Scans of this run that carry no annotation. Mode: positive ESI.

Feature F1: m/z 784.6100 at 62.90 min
184.0421[5]
391.4029[10]
392.3427[45]
393.3311[49]
394.3297[20]
483.4278[5]
643.7025[100]
644.3579[5]
765.7750[5]
766.7325[15]

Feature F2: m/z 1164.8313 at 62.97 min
510.5967[22]
577.5701[18]
658.7499[29]
660.5673[20]
678.7666[100]
786.9667[17]
1003.0176[50]
1003.7656[23]
1033.1772[16]
1147.1693[42]

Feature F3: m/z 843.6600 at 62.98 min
184.0430[100]
185.0313[18]
657.7652[9]
658.7316[72]
825.8717[10]

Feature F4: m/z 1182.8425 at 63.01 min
473.4249[22]
540.2563[33]
572.3528[36]
696.8312[56]
840.8203[42]
1002.8810[25]
1021.0458[54]
1022.2832[25]
1094.4895[30]
1164.9891[100]

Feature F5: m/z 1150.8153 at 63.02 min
499.2690[34]
512.5447[24]
548.4797[100]
645.8942[60]
663.7335[29]
1039.1542[39]
1091.1619[37]
1115.5627[25]
1120.0818[21]
1133.1447[53]

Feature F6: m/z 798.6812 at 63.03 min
184.0394[47]
309.2983[20]
459.4242[18]
618.7061[9]
636.8621[5]
657.7445[100]
739.7712[18]
779.8975[5]
780.8246[61]
781.5900[6]

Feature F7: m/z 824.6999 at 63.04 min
184.0592[11]
683.7288[15]
764.7317[9]
765.7330[100]
806.7887[11]

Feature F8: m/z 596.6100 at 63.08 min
578.1041[7]
578.7599[100]

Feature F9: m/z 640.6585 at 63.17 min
264.2683[21]
282.2789[34]
300.2894[36]
352.3932[33]
426.4301[36]
496.5086[31]
510.5242[20]
594.6174[21]
622.6021[44]
640.6603[100]

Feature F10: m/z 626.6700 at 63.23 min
589.8484[6]
607.8504[100]
608.8362[38]

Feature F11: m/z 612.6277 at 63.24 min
264.3293[7]
342.3928[33]
356.3541[8]
357.1781[7]
370.4413[66]
384.4738[9]
412.4977[9]
556.5174[12]
578.7854[22]
594.7504[100]

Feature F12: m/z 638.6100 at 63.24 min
267.2680[100]
281.2470[31]
282.2508[46]
283.2636[50]
311.2945[29]
323.3304[91]
382.3677[24]
396.3824[35]
604.6392[53]
620.6306[55]

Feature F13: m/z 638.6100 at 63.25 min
281.2972[8]
282.2357[9]
283.2971[9]
323.3507[8]
341.3477[29]
603.6194[9]
604.7394[23]
619.8055[13]
620.7501[100]
621.6440[9]

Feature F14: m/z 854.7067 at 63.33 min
184.0731[100]
185.0769[11]
670.6082[4]
671.6135[28]
795.6086[15]

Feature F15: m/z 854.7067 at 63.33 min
184.1696[17]
713.8557[27]
742.8403[5]
794.8162[15]
795.7693[100]
796.8397[7]
836.7842[36]
837.8020[5]

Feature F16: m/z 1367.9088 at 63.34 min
520.3019[53]
747.8448[41]
767.7528[56]
793.7964[60]
820.7202[70]
821.5498[84]
823.7424[100]
1026.9626[50]
1324.3444[45]
1350.2445[64]

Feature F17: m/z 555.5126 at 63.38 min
145.1087[6]
173.0627[28]
201.0931[100]
201.9701[8]
219.0978[9]
499.4136[17]
500.4783[6]
536.6750[6]
537.6238[17]
538.6263[15]

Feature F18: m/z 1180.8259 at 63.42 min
578.6752[23]
580.3903[32]
676.8775[48]
694.8109[41]
762.9353[23]
1015.1018[23]
1069.0935[38]
1145.1289[30]
1163.1564[100]
1163.8715[24]

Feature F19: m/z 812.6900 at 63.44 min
120.9659[7]
184.0731[89]
207.9977[21]
252.2683[21]
253.2719[19]
264.2683[100]
265.2717[94]
266.2745[25]
282.2787[10]
283.2828[10]

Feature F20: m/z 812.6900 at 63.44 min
184.1470[5]
620.7576[5]
630.7271[16]
631.7717[29]
632.7606[100]
633.8351[7]
634.7608[14]
649.7641[10]
650.7676[31]

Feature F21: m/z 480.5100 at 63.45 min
339.4029[26]
436.6524[27]
461.5869[40]
462.5861[100]

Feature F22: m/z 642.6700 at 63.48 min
300.3216[4]
353.3970[5]
412.4136[4]
413.4178[14]
414.4212[10]
483.4968[9]
484.4993[14]
596.6243[4]
624.6565[15]
642.6684[100]

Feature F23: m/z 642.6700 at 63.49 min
297.3462[6]
412.4812[12]
413.4824[27]
427.5079[7]
483.5834[22]
498.6086[6]
596.7361[8]
608.7668[6]
623.8076[49]
624.7511[100]

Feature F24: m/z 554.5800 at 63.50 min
201.1270[61]
219.1373[6]
255.2312[3]
309.2753[3]
536.5762[4]
554.5848[100]

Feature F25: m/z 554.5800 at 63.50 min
145.0159[5]
173.0810[32]
201.0978[100]
219.0980[5]
479.6777[5]
501.6797[5]
519.7063[14]
535.7684[8]
536.6788[22]
537.5992[55]

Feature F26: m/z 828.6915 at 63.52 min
184.0816[100]
185.1815[7]
643.6893[9]
666.8702[4]
685.8898[6]
686.9664[4]
687.7913[38]
769.7089[6]
810.9183[55]

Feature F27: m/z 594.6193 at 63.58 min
239.2368[6]
267.2681[24]
268.2716[11]
295.2993[26]
296.3030[14]
323.3304[13]
324.3344[8]
576.6071[3]
577.6110[3]
594.6177[100]

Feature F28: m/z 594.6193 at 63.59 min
239.2615[13]
267.3144[74]
268.2846[22]
295.3321[100]
296.3447[35]
300.3453[8]
323.3904[62]
324.3564[28]
576.7387[21]
577.7272[24]

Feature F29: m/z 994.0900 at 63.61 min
496.5451[49]
497.5483[100]
498.5512[47]

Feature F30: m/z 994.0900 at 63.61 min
496.7252[51]
497.6722[100]

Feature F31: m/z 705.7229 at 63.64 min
184.0255[28]
392.4056[11]
645.7222[11]
647.7307[10]
649.6200[29]
669.8282[10]
673.8407[13]
686.7953[23]
687.7640[100]
688.7150[21]

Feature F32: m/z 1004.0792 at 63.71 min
443.4337[5]
471.4126[6]
497.2782[5]
508.6095[100]
576.5609[6]
641.6516[4]
665.5370[5]
941.0089[4]
986.0167[22]
987.0907[5]

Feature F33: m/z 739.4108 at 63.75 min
339.9818[20]
347.3455[30]
365.3828[100]
370.4138[25]
637.8075[4]
683.6425[14]
720.8486[14]
722.2261[70]

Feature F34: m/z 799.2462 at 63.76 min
184.0316[100]
548.5530[4]
560.5768[12]
658.8131[50]
659.7041[65]
740.0085[9]
740.8630[10]
781.8112[49]
782.7761[26]

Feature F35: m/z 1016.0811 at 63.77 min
429.4268[5]
508.6175[100]
509.5452[4]
520.5833[24]
998.0952[9]

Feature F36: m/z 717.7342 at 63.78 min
283.2510[9]
311.2974[9]
312.2957[8]
576.6047[11]
661.5354[67]
681.8940[12]
685.7963[68]
698.9025[10]
699.7961[100]
700.7728[27]

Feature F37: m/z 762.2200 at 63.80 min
184.0438[43]
281.0392[63]
282.0526[45]
283.0191[100]
431.1182[54]
432.1851[35]
433.1939[41]
505.1669[81]
506.1804[60]
507.1214[74]

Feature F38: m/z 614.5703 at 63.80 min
118.1225[8]
292.2998[5]
496.5452[20]
497.5482[100]
551.5933[4]
558.4158[9]

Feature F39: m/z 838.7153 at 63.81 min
146.9818[15]
184.0735[10]
207.9985[4]
654.6149[12]
655.6202[100]
779.6125[36]

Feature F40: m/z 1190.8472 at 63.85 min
472.4114[6]
603.6808[7]
613.6483[6]
614.3644[6]
630.6058[13]
642.7495[6]
946.5856[8]
1079.1500[22]
1173.1851[16]
1190.8545[100]

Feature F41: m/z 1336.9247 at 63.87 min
309.3610[32]
734.6022[35]
841.9867[100]
1190.1671[41]
1279.3480[31]
1293.0835[35]
1293.7502[38]
1300.4459[39]
1301.7177[33]
1319.1622[53]

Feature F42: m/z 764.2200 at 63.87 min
149.0449[59]
151.0417[43]
184.0734[87]
283.0482[51]
299.0624[41]
301.0587[100]
303.0558[43]
361.0269[53]
363.0238[40]
419.0334[60]

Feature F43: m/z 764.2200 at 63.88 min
281.1003[36]
282.0873[39]
283.0948[100]
284.0992[59]
285.0955[43]
433.1871[50]
506.1933[49]
507.1892[96]
508.2205[53]
509.1921[52]

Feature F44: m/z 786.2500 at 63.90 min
184.0443[58]
364.2806[31]
365.2932[26]
390.3355[68]
391.3304[56]
392.3420[94]
393.3374[100]
394.3740[42]
645.7321[33]
767.7477[55]

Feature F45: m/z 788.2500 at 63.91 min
184.0640[100]
184.9583[10]
392.3278[5]
393.4755[5]
394.3892[5]
603.6580[22]
646.7273[25]
647.7771[8]
769.8601[12]
770.8446[8]

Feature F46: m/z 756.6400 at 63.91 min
184.0732[100]
264.2682[6]
339.2879[7]
364.2606[7]
365.3040[34]
367.3203[22]
393.3356[39]
615.6267[6]
624.6637[8]
625.6676[47]

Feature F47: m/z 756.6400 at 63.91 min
364.2653[51]
365.2945[18]
390.3137[39]
392.3366[45]
393.3517[22]
615.6797[25]
624.7770[39]
625.7589[100]
737.9398[19]
738.7614[57]

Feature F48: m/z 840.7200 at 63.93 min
184.1066[34]
571.7005[15]
626.7040[15]
633.7830[14]
655.8418[51]
661.0239[24]
678.8911[22]
699.9019[29]
781.8560[94]
822.8359[100]

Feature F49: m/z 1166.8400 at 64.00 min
536.3649[30]
537.4193[23]
562.3888[22]
643.6292[22]
939.9982[21]
980.8622[35]
1039.0686[22]
1055.2007[21]
1131.0938[26]
1149.2506[100]

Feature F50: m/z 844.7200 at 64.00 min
184.0730[100]
185.0767[25]
186.0774[15]

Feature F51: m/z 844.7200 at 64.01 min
184.0765[28]
185.0683[7]
186.0888[5]
659.7147[100]
682.7356[8]
826.8704[19]

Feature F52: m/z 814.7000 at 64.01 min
184.1422[100]
184.9994[11]
550.4825[19]
559.5786[7]
613.6633[11]
629.7336[30]
634.7269[12]
673.8679[23]
740.0675[14]
796.8423[72]

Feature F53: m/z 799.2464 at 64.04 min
184.0631[100]
615.7869[21]
616.7921[28]
617.7495[22]
618.8541[18]
658.8032[98]
739.5768[100]
740.6737[33]
780.9177[46]
781.8953[83]

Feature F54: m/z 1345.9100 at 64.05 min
706.8075[64]
771.0629[98]
823.0977[49]
909.9122[55]
1006.2241[88]
1057.8191[71]
1286.2998[100]
1303.3292[79]
1310.3341[62]
1327.4535[50]

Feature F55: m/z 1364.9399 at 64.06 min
674.9434[46]
675.8967[47]
694.7172[56]
787.6344[34]
800.6548[55]
908.9098[49]
1161.5912[84]
1261.5031[36]
1321.5250[34]
1347.2087[100]

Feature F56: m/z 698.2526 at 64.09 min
149.0447[68]
167.0553[25]
221.0841[100]
225.0427[100]
239.0946[70]
281.0508[32]
295.1028[38]
299.0614[58]
355.0695[11]
369.1213[16]

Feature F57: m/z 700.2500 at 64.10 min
149.0446[77]
167.0552[34]
221.0840[81]
223.0805[29]
225.0426[100]
226.0425[28]
227.0387[35]
239.0943[53]
299.0612[41]
301.0582[23]

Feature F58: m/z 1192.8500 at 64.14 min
456.5330[26]
1030.9449[23]
1048.0885[27]
1092.6553[22]
1105.0634[44]
1119.5579[29]
1133.3975[36]
1157.2860[39]
1175.1519[100]
1175.9718[46]

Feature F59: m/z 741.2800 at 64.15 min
624.9987[20]
678.8905[12]
682.7927[15]
683.8088[14]
684.7830[15]
685.6720[15]
705.9331[17]
722.8406[64]
723.8185[100]
724.9708[13]

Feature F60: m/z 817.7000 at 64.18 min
184.0976[100]
185.0832[26]
186.0234[8]
632.7015[11]
799.8229[32]

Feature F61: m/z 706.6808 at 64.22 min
184.0733[100]
185.0768[11]
497.2744[4]
651.4886[7]

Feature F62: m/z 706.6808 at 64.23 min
184.0413[40]
497.3680[17]
631.7462[64]
649.7346[99]
651.6232[35]
659.8234[17]
672.8733[14]
688.8324[54]
689.8062[100]
690.7761[22]

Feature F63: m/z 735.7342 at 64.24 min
184.0957[77]
630.7004[50]
648.7146[100]
652.7458[16]
653.7395[15]
677.8717[23]
679.7068[20]
716.8313[36]
717.8607[64]
718.8176[28]

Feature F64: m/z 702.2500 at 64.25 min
221.0730[30]
223.1662[32]
297.1326[31]
339.3104[22]
364.3186[100]
369.1681[17]
371.1607[35]
373.2184[19]
683.7998[43]
685.0653[96]

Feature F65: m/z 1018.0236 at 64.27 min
417.4259[4]
496.6596[75]
522.6940[100]
1000.0339[11]
1001.0900[5]

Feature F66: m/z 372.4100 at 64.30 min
282.3151[6]
283.3188[24]
284.3223[34]
285.3308[6]
286.3377[2]
300.3266[2]
301.3293[18]
302.3323[28]
353.3966[2]
372.4104[100]

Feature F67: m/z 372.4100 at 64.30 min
285.3475[100]
301.3627[86]
302.3542[80]

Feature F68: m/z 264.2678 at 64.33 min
82.0847[42]
109.0695[12]
132.0719[100]
135.1368[39]
192.1677[12]
193.1776[21]
204.0345[44]
206.1620[13]
207.2420[39]
246.2798[50]

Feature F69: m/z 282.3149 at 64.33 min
111.1239[7]
125.1297[8]
135.1495[9]
150.0734[8]
167.2134[7]
182.0853[9]
225.2257[8]
238.2395[9]
252.2653[79]
264.2308[100]

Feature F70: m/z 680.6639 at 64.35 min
264.2686[50]
265.2528[8]
282.2788[66]
300.2895[67]
311.2957[9]
318.3007[23]
363.3612[6]
504.4436[6]
644.6322[19]
662.6411[100]

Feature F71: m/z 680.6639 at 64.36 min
622.7377[10]
644.8796[8]
661.8325[5]
662.7508[100]
663.7322[7]

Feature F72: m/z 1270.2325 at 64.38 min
520.6223[40]
638.7542[65]
667.8175[51]
668.6063[80]
683.6219[100]
784.1072[95]
847.8920[73]
983.0502[63]
1074.2372[75]
1165.2175[96]

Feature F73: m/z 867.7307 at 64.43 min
184.0052[100]
496.6073[29]
498.6633[10]
726.7579[7]
754.8235[5]
807.7601[42]
808.7511[48]
809.7570[6]
848.9404[5]
849.8779[58]

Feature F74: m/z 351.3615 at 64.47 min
83.1013[47]
97.1336[26]
109.1411[50]
111.1449[38]
113.0657[15]
123.0483[71]
137.1330[40]
151.1647[36]
207.2489[16]
333.3773[100]

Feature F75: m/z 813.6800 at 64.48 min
184.0440[100]
184.8538[5]
511.5979[16]
512.5261[30]
608.6524[11]
672.8127[10]
778.7239[23]
795.7900[36]
796.9507[4]

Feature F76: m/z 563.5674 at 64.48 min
123.0757[6]
191.1913[9]
281.3185[8]
307.3494[6]
505.3603[12]
507.5013[7]
521.5842[10]
527.6561[32]
544.6686[29]
545.6379[100]

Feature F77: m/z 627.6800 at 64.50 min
496.6613[100]
510.6838[7]
608.8314[11]
609.7283[16]

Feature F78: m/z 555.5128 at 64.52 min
145.0369[6]
173.0461[31]
201.1005[100]
203.1780[5]
217.1298[6]
219.1706[8]
243.1612[9]
536.6461[13]
537.5265[18]
538.5120[8]

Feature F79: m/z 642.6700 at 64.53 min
339.3812[6]
384.3835[8]
385.3869[17]
386.3896[11]
395.4437[8]
440.4456[7]
441.4495[25]
442.4523[21]
624.6557[7]
642.6670[100]

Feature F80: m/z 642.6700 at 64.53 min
369.4342[9]
384.4704[32]
385.4626[68]
386.4466[28]
441.5368[100]
442.5248[64]
455.5477[9]
608.8188[11]
623.7859[58]
624.7782[88]

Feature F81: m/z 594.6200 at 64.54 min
239.2500[12]
267.2880[24]
295.3398[25]
323.3694[14]
328.3510[6]
565.7155[6]
576.7098[100]
577.6219[10]

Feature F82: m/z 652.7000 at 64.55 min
616.8065[5]
634.8050[100]
635.7715[11]

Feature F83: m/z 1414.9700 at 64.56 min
639.6227[28]
819.3322[28]
825.7269[53]
843.5992[100]
869.6798[77]
1073.6083[28]
1087.1407[28]
1153.2236[33]
1329.8468[31]
1397.4089[65]

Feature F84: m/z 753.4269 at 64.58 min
339.9997[20]
361.4073[33]
379.4075[100]
697.6362[31]
734.7159[7]
735.8271[20]
736.5079[32]

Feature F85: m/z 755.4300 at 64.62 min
342.0188[19]
361.4105[46]
363.3944[26]
379.4169[100]
380.4449[59]
381.4147[75]
698.7102[19]
736.9764[25]
737.9531[45]
738.6426[56]

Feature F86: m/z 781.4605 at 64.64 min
390.3227[8]
391.3416[10]
656.7114[100]
657.7307[55]
721.6364[12]
722.6583[9]
725.7778[10]
737.6763[11]
762.8027[9]
763.8135[25]

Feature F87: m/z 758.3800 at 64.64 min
184.0732[100]
367.3204[5]
395.3518[15]
758.3826[31]

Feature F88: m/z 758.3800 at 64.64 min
184.0557[50]
281.1035[11]
364.2746[42]
392.3621[21]
395.3753[17]
503.1252[15]
640.7803[14]
739.8947[23]
740.7866[27]
758.3718[100]

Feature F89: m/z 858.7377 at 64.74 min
184.0732[100]
185.0771[18]
186.0777[6]

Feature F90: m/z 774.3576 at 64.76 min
184.0249[100]
632.7371[33]
633.7198[51]
642.7607[12]
713.7700[11]
717.7700[22]
718.7277[9]
731.7100[10]
755.8281[78]
756.7942[49]

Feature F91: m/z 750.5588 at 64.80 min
184.0080[10]
390.3153[19]
690.7770[11]
692.7719[14]
693.6981[16]
694.6562[20]
707.5922[57]
731.8480[40]
732.8225[100]
733.8629[18]

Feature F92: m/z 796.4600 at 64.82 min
184.1251[27]
428.6788[25]
497.6561[20]
655.7466[85]
737.7538[48]
740.7703[46]
763.5667[42]
777.9722[44]
778.8263[100]
779.7927[23]

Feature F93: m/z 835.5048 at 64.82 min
146.9818[12]
184.0731[16]
252.2683[11]
264.2684[100]
265.2717[45]
292.2996[36]
293.3028[19]
652.6002[70]
748.4934[14]
776.5939[24]

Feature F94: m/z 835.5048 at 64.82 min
264.2811[30]
292.3177[17]
654.7699[70]
655.8350[73]
672.9095[22]
673.8978[20]
776.7351[100]
779.7959[24]
816.9943[15]
817.8959[23]

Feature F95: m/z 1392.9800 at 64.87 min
800.6023[75]
817.5815[93]
818.5483[75]
825.6393[50]
844.7281[63]
846.6372[46]
853.6039[87]
854.6202[67]
871.5319[70]
872.6649[100]

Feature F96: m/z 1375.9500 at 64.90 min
670.1735[64]
764.6881[52]
843.0602[75]
890.9269[59]
988.7917[61]
1054.3060[56]
1095.0422[54]
1133.7963[54]
1316.5677[100]
1331.3831[59]

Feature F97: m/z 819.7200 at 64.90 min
184.0791[100]
185.0698[32]
186.0924[10]
355.2056[6]
634.8037[27]
759.9082[5]
801.9159[29]

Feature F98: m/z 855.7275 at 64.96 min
184.0595[72]
630.6852[6]
700.8068[7]
714.8096[100]
741.8917[9]
742.8168[42]
743.8220[22]
796.7772[12]
836.9899[6]
837.9042[46]

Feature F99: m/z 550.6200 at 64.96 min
268.3228[6]
282.3198[5]
284.2980[6]
296.3621[6]
300.3431[100]
380.4336[5]
522.6666[9]
531.7059[13]
532.6719[79]
533.5905[12]

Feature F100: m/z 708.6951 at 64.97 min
471.3022[5]
485.3181[6]
499.3329[5]
513.3489[6]
527.3640[6]
541.3799[13]
597.4431[100]
653.5050[72]

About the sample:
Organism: Homo sapiens
MS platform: LTQ Orbitrap Velos
Preparation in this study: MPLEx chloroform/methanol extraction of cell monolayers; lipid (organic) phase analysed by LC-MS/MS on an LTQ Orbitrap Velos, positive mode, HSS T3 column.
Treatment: mock infection
Material: primary human airway epithelial cells
Method: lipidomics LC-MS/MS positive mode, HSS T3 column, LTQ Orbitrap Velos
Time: 36 h
Title: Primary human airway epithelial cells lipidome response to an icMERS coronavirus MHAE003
